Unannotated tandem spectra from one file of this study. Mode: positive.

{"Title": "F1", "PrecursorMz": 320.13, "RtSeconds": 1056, "mass": [129.1331,157.9564,173.1140,186.2089,187.0803,188.1568,190.1186,200.1664,204.1317,205.2392,229.1222,230.1447,231.1169,232.1624,245.2251,246.1843,256.0746,257.1491,259.3123,260.2060,261.1654,262.2629,273.2287,274.1964,275.2444,276.1109,277.1065,283.0536,290.0951,291.3599,296.7012,299.1944,301.1884,302.2567,303.2121,304.2731], "I": [6,5,4,4,4,7,8,4,49,4,31,16,30,5,8,8,4,4,8,17,41,7,8,19,10,4,5,5,6,4,5,5,100,46,45,8]}

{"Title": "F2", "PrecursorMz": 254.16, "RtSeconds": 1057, "mass": [194.1226,195.1202,212.1890,220.1188,235.1680,236.1549,237.2587], "I": [68,100,3,3,6,6,37]}

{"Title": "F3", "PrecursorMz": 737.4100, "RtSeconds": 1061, "mass": [394.2062,395.1290,534.3999,550.2917,551.4023,574.2695,575.3821,589.2570,590.2957,591.2961,604.3384,606.4496,607.3916,608.3955,609.3428,616.0811,617.4406,621.4183,622.3385,623.2955,663.5415,664.5289,675.5458,676.4607,677.4619,692.3815,693.4050,694.4784,700.3810,701.2568,706.1561,718.3036,719.3169,720.3658,721.3751,727.5338], "I": [8,10,12,13,12,10,9,10,17,9,9,9,10,27,14,13,9,14,16,15,8,8,11,8,9,22,17,8,10,8,9,75,100,41,8,19]}

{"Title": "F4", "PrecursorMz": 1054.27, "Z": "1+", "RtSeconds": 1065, "mass": [509.2010,615.8971,628.4574,630.6279,662.1479,671.1619,731.2195,736.1769,754.8494,778.4073,797.2170,801.3075,807.3278,833.4163,854.4481,887.9503,893.4438,912.5834,924.5470,926.5011,933.1425,934.4801,938.5665,951.1337,956.4636,981.5055,989.1530,991.4314,993.7365,995.2787,996.3527,1010.5837,1018.3014,1035.6765,1036.6667,1037.8259], "I": [23,21,18,22,15,36,49,14,14,16,15,16,16,28,25,16,59,24,26,15,14,21,22,17,42,15,15,26,21,56,27,46,36,100,80,50]}

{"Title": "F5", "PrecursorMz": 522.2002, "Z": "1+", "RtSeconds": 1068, "mass": [162.1751,179.1076,180.0917,294.2106,357.3336,359.1932,375.3016,389.4330,390.3131,391.2695,392.2990,393.1603,394.2821,405.3556,406.2429,407.3415,409.2840,437.2997,438.3754,449.4725,455.4525,457.2549,461.4094,477.4732,478.3825,479.2917,485.1709,486.4068,491.5792,499.1104,503.3238,504.3352,505.3539,512.0907,513.0948,513.9828], "I": [16,13,100,7,5,6,6,4,5,6,7,8,5,5,5,11,7,7,4,4,5,4,5,6,8,5,5,11,5,5,35,48,12,19,31,11]}

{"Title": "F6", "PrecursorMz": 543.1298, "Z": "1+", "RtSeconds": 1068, "mass": [356.4402,363.0749,371.1202,372.0991,380.3199,381.1698,398.4386,411.3142,412.2155,413.4361,422.2826,423.2305,427.4448,428.3666,429.4071,453.1310,455.0569,469.4857,470.4771,477.3601,483.1405,484.7761,485.6801,497.7013,507.3325,513.9976,521.1184,522.7891,524.3785,525.4592,526.4023,531.3752,532.8855,533.9800,534.9854,536.0903], "I": [12,16,12,25,17,18,11,20,13,13,14,18,22,16,12,13,12,12,11,21,14,18,11,18,18,12,12,14,65,100,38,20,34,46,13,14]}

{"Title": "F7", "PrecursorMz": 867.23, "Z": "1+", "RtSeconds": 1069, "mass": [524.2509,525.2493,543.2579,637.3991,638.3879,687.1495,688.2711,695.2867,705.1542,706.2201,720.3569,721.2511,734.4816,737.4042,738.4352,739.4879,746.4330,747.3103,751.4088,752.4434,777.3048,805.3762,807.1959,808.2231,809.4337,821.5577,822.4012,823.3937,824.5593,831.6091,847.3468,848.3635,849.3090,850.3982,856.6263,857.5254], "I": [8,11,28,7,10,20,7,14,93,18,12,7,7,8,15,9,8,9,8,8,7,7,100,40,9,8,18,10,7,9,24,60,83,31,8,8]}

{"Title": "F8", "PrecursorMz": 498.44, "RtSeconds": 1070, "mass": [269.1720,317.3330,335.2698,336.1944,350.1955,351.2774,365.2208,366.2633,367.3351,368.2474,369.2219,370.2289,377.0400,378.0608,381.9911,383.1957,384.2824,385.2756,398.3189,408.1783,426.1993,433.0331,437.2769,438.1372,440.1682,441.2248,453.2383,454.2434,461.3509,462.2515,468.1746,479.3168,480.1945,481.2445,488.2341,489.0600], "I": [12,10,15,16,15,26,13,12,11,15,37,16,25,20,28,18,34,16,14,9,17,11,23,18,12,9,22,13,11,10,10,100,67,37,31,48]}

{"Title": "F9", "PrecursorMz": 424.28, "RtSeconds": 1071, "mass": [129.1249,237.1955,277.1877,292.1126,293.2147,294.1584,296.2854,306.2791,308.2229,309.2785,310.2386,311.3341,326.3010,334.1069,335.1514,339.3892,352.3410,359.0880,363.2778,364.3776,365.2364,366.1086,366.7736,369.3118,379.2008,380.1887,387.2097,388.2785,401.6644,405.2720,406.2323,407.1755,414.1954,415.0399,415.9603,417.3078], "I": [7,7,10,11,7,7,6,6,8,7,11,6,8,18,9,18,8,9,9,8,46,11,19,8,13,9,26,13,9,100,59,18,32,53,15,10]}

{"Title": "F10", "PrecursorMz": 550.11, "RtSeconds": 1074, "mass": [207.1689,208.1800,365.3441,403.1710,418.2511,419.2901,420.5007,429.3590,430.1400,434.2800,435.3376,436.3755,438.2030,489.2640,505.4866,506.3318,513.2978,514.2581,530.6476,531.4658,532.3268,533.2455,534.2659,540.1146,541.1064,541.9913], "I": [52,100,3,4,3,3,4,4,8,4,7,4,3,4,5,4,4,5,5,22,20,11,4,17,9,6]}

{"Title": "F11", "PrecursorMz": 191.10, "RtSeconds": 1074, "mass": [62.9867,123.0156,129.1068,130.1668,131.1486,147.1921,150.1821,153.9081,155.1540,160.1660,166.2024,172.2082,173.1815,174.1520,175.1419,176.7995,182.1202,185.9297], "I": [5,11,9,12,11,89,5,3,8,3,4,29,100,40,15,4,88,4]}

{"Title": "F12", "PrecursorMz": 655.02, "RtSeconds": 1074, "mass": [447.3398,468.4309,493.3148,507.1388,508.3718,509.3506,521.3925,522.4709,523.3127,525.2086,526.3163,527.2375,528.0221,537.4506,538.2386,539.3480,540.3928,541.3038,553.0074,554.3770,565.2743,589.0880,593.0298,594.2697,595.2083,596.2764,608.9874,610.1979,610.9191,620.2773,635.6758,636.4392,637.3999,638.3044,644.7541,645.7729], "I": [10,8,8,12,8,9,8,9,13,24,15,8,8,8,8,23,11,10,8,16,8,9,9,10,10,20,12,24,8,8,27,100,57,22,17,19]}

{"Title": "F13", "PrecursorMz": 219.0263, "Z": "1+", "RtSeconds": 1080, "mass": [129.1580,130.0013,131.0921,144.1867,145.0749,148.1288,155.1465,156.0995,159.1471,173.1823,175.1194,182.1978,184.1136,188.2354,200.2414,201.2416,202.1596], "I": [17,9,4,3,5,42,7,5,10,43,58,7,14,10,68,100,7]}

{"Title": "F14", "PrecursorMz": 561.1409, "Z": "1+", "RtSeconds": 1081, "mass": [379.0638,380.1297,394.9427,396.1480,398.3000,399.3163,413.3081,414.2447,429.2347,430.2179,431.0864,432.2437,433.3728,440.5235,445.3289,446.1305,447.4919,459.1967,461.0874,470.2083,471.2147,486.7285,503.2465,512.6021,515.5408,516.2408,524.3733,525.3749,530.5707,542.2726,543.2393,544.2164,545.4299,546.7407,550.9534,552.0582], "I": [8,13,10,11,11,11,14,21,21,12,20,19,15,12,18,17,9,9,8,9,10,19,10,12,11,21,9,13,11,100,51,45,10,15,40,18]}

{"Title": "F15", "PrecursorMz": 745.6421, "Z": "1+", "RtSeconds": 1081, "mass": [402.4419,403.1284,502.3219,516.3375,527.3259,565.1191,583.3987,598.3320,599.2407,600.2166,609.3487,615.4034,616.3891,617.3958,624.6097,626.1707,627.3710,628.2863,629.3529,630.3706,631.4006,633.4780,682.5939,684.4081,700.5802,701.4302,702.3425,709.2556,710.3097,716.4955,726.3428,727.4266,728.3583,729.4685,735.7450,737.2028], "I": [11,25,9,10,13,10,15,13,34,11,15,10,12,20,9,10,15,11,9,19,26,9,12,11,23,27,26,11,10,10,46,85,100,17,12,17]}

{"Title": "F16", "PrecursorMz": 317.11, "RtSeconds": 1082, "mass": [129.1693,147.1639,148.1335,169.1982,180.1931,185.2178,186.1797,196.1148,197.2007,202.0524,203.1704,217.1397,226.2156,227.1153,228.1216,229.1484,230.2121,236.2730,244.2818,245.1966,254.2361,257.2128,258.2279,259.0656,272.1821,273.1157,274.2714,280.1096,281.2949,282.2216,298.1323,299.1647,300.2637,301.7804,308.3613,310.2609], "I": [20,19,5,8,13,18,11,33,7,7,17,12,12,14,14,11,5,15,5,10,10,8,7,11,100,24,6,15,21,9,73,94,29,7,36,8]}

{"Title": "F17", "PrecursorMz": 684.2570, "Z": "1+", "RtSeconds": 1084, "mass": [441.5051,512.5370,521.2812,527.4684,528.3682,536.2299,537.2051,539.3208,551.5269,552.5440,554.3213,555.3542,564.4783,567.3137,568.3485,569.3513,570.3882,582.5659,584.4760,609.2730,610.2378,612.3602,621.4653,623.4882,624.3554,638.7363,639.4503,640.4885,647.2477,648.2608,653.0601,665.2714,666.3134,667.3232,668.3370,674.2245], "I": [10,11,14,15,9,16,15,10,19,11,21,15,10,10,24,17,23,12,14,12,9,15,25,19,13,10,25,13,9,21,14,100,76,32,14,27]}

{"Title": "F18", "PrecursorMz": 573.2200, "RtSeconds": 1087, "mass": [230.1121,344.3226,345.4040,376.2791,411.2605,425.2053,426.2977,441.3214,442.2646,443.2127,444.3280,445.3545,451.9556,453.2801,455.2752,457.4176,458.4034,459.3962,460.4052,461.2135,473.3433,510.3030,512.1262,513.1461,527.7964,528.4175,529.2328,537.2174,538.2971,540.9833,542.1462,554.3483,555.3867,556.3458,563.1563,564.0625], "I": [39,10,8,9,11,13,12,16,10,13,24,11,31,12,9,20,15,21,15,16,19,9,32,10,9,12,15,11,12,8,12,100,88,29,35,48]}

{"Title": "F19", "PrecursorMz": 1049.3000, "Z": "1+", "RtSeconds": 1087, "mass": [476.4837,542.9297,544.0751,642.3586,643.4179,661.8048,665.1797,706.1941,707.0054,803.5679,851.2288,868.1471,870.2252,882.7495,884.1141,902.2473,906.2233,925.5491,932.1691,941.9069,944.5670,950.5465,960.8025,989.7435,1004.2900,1005.3611,1006.8379,1018.6021,1021.2279,1021.8571,1029.9668,1030.6416,1031.5217,1032.4512,1036.3727,1037.9036], "I": [37,67,43,36,26,23,32,32,35,25,36,26,33,29,28,38,26,22,26,71,27,47,24,63,43,48,32,33,27,41,49,91,100,89,27,28]}

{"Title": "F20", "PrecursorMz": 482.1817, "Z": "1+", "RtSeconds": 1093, "mass": [268.2949,290.3094,319.1735,320.2932,335.3242,350.0430,351.1311,353.1624,354.2370,362.1339,365.2139,366.2827,367.3499,368.2646,369.3661,382.4047,383.4225,392.1522,396.3843,410.3291,416.2187,420.2577,422.1277,424.0190,425.1095,437.2467,438.3663,446.0496,447.2740,463.2577,464.2104,465.2232,466.4209,472.1575,473.0627,473.7941], "I": [15,12,34,15,17,19,15,19,15,17,13,19,12,19,15,18,15,12,16,14,12,12,24,14,17,24,23,14,11,100,100,61,15,63,59,21]}

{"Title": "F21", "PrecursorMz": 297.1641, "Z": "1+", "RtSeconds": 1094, "mass": [136.1567,156.1740,162.2090,164.1464,168.2102,182.1936,194.1822,207.9828,209.2429,223.2675,225.0994,226.1651,237.0413,238.2356,241.0767,250.2798,251.2258,252.2129,253.0712,254.0115,260.0999,260.8600,262.2001,278.2164,279.1624,280.1252,281.0806,282.0659,284.8108,289.3440,290.8035], "I": [3,3,6,10,29,3,3,18,5,4,7,10,100,10,3,8,5,9,6,7,11,5,4,29,30,26,7,5,6,8,9]}

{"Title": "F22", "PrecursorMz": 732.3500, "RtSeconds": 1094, "mass": [389.1727,390.1295,407.2604,569.3219,570.2416,571.3469,584.3691,585.4036,586.3928,600.3883,601.3806,602.3896,603.2936,604.4073,612.3290,613.3905,616.5953,617.4821,618.4204,632.2798,670.3747,671.2513,672.2774,687.4998,688.4522,689.4193,695.5900,696.3571,697.2893,701.4714,702.4601,713.4382,714.3755,715.3048,716.4921,722.7512], "I": [20,9,10,18,13,10,20,22,10,15,11,11,16,10,11,12,18,21,13,10,19,22,13,34,28,10,10,14,12,11,12,89,100,51,11,19]}

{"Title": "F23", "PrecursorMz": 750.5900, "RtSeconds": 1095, "mass": [246.0771,426.1321,507.3659,528.2408,564.9072,579.2703,586.2921,587.3853,588.3910,589.2993,602.5869,613.4757,619.3774,620.1899,621.4673,622.4856,623.9968,630.0831,634.5634,636.3229,653.2875,661.3810,669.4432,679.6649,690.0512,705.2832,706.3824,707.2919,713.3583,715.1390,719.1252,731.4916,732.3160,733.3672,734.5107,740.6791], "I": [17,16,18,11,15,12,12,20,24,17,17,11,13,16,26,12,15,16,13,24,13,21,27,17,24,28,23,32,15,19,15,55,90,100,37,29]}

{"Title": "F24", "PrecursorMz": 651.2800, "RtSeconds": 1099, "mass": [272.0899,422.2155,447.9690,459.2133,489.2752,503.1730,504.3915,519.4537,521.4351,522.4976,530.2891,535.2438,536.3158,537.2786,551.3093,576.2343,578.1535,579.3837,585.5691,586.5715,588.4313,590.1017,591.1770,604.4468,606.4578,607.3375,608.3412,614.3583,616.2675,619.0649,620.7120,632.3033,633.2838,634.3420,635.3268,641.2136], "I": [11,14,13,14,14,12,19,12,14,22,10,19,13,25,15,15,11,12,10,16,11,24,15,10,21,26,14,16,12,13,22,100,74,35,12,29]}

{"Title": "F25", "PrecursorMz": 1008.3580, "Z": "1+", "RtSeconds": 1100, "mass": [325.1753,486.4452,487.1282,666.2917,689.4079,712.3130,753.2051,769.1428,778.4656,835.4907,838.4504,860.3575,861.3876,862.2567,874.4259,889.1821,890.4148,893.4034,927.2595,931.4396,933.3308,934.8328,958.4242,961.6140,962.5901,964.4120,965.4473,971.9506,973.3673,978.4504,979.4645,988.4176,989.4376,990.3689,991.3353,992.3698], "I": [45,17,23,21,30,20,18,21,16,22,17,26,18,17,16,52,25,20,18,17,21,27,19,24,25,33,19,22,29,32,18,59,74,100,91,25]}

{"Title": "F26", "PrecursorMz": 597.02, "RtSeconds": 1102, "mass": [263.1964,344.1271,353.6923,405.1538,425.3197,426.1622,434.2606,435.1994,436.2673,448.4644,449.3922,465.3169,467.2782,468.3110,481.2484,483.3228,497.2820,506.0593,507.3629,515.3073,516.3259,536.4410,537.3772,538.2506,539.3024,552.3340,553.3558,560.5159,566.3739,568.4742,577.7675,578.3803,579.2292,580.0899,587.0754,587.8191], "I": [18,16,19,15,44,39,65,31,14,15,25,28,26,37,28,22,15,29,24,45,16,32,14,34,17,32,17,22,27,17,14,100,70,25,47,20]}

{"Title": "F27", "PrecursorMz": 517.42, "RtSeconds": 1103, "mass": [175.1708,264.3142,337.1732,345.3427,346.1073,354.2562,355.0725,365.1924,366.2692,369.2152,370.2430,371.2613,385.2474,386.3713,388.2975,389.3522,396.0945,397.3118,401.3629,402.3694,403.2301,417.3936,426.4962,427.4348,435.1536,436.0109,443.0850,455.3982,459.6520,481.3726,486.2972,498.3552,499.3404,500.2646,507.2964,508.1399], "I": [12,13,11,40,14,23,16,39,11,11,14,18,9,12,14,13,9,9,11,17,13,11,27,13,22,17,16,9,9,13,11,49,100,44,28,48]}

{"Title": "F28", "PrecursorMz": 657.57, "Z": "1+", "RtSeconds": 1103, "mass": [314.0216,315.0483,414.3443,428.4080,494.3232,496.2050,500.7432,509.2853,510.2052,511.3317,524.3866,525.3114,526.4048,527.4785,528.3142,537.0325,541.4142,542.3165,543.2546,559.3184,567.5250,585.3986,597.1077,612.3960,613.3907,614.3749,620.3413,621.3970,635.5779,638.2950,639.3799,640.3152,641.3544,647.1896,648.1329,649.1481], "I": [12,13,11,11,11,11,10,16,19,19,11,12,14,21,18,11,32,25,21,9,12,9,11,21,16,10,11,11,9,79,100,53,16,18,26,15]}

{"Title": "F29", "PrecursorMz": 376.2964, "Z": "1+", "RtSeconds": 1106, "mass": [129.1584,147.1690,205.1859,210.2674,213.1682,244.2410,246.2840,260.2594,278.2003,279.3462,285.3226,287.0834,303.2219,304.2505,311.3004,313.3433,315.1479,316.1948,317.1644,329.2673,330.3701,331.1844,332.0085,333.1419,339.2535,340.1397,346.3796,347.3395,354.7847,357.2705,358.1338,359.2400,366.4356,368.2352,368.9358,370.2054], "I": [11,12,9,11,18,16,9,30,7,11,40,8,10,12,8,13,14,52,8,8,9,22,23,8,17,22,8,8,16,100,82,30,17,10,10,7]}

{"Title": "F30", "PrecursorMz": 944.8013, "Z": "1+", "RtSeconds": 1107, "mass": [601.1194,602.1614,645.5460,649.2987,673.5269,689.5653,690.8043,701.4083,702.4426,705.3447,716.3849,729.2207,771.2454,783.1564,796.2642,797.3662,798.3966,808.2601,828.4973,830.4734,831.4396,870.8604,883.2937,885.6256,899.4020,900.3774,901.4847,908.5160,909.6774,913.2024,914.2440,925.3519,926.4252,927.4237,928.4148,934.8365], "I": [29,18,10,16,12,11,10,15,13,11,11,11,15,11,13,17,15,12,17,22,12,17,13,15,23,29,17,14,14,24,17,67,100,93,29,20]}

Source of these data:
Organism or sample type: Bacillus
Instrument: LTQ FT
Study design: Bacterial colonies of many Bacillus and Pseudomonas strains were analysed by nanoDESI MS/MS to build a molecular network of their metabolites. The design compares strains across two genera without treatments.
Preparation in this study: Bacterial colonies on agar sampled directly by nanospray desorption electrospray ionisation (nanoDESI) MS/MS on an LTQ FT instrument.
Material: bacterial colony
Method: nanoDESI LTQ FT
Title: MS/MS networking guided analysis of molecule and gene cluster families - Figure 1
Accession: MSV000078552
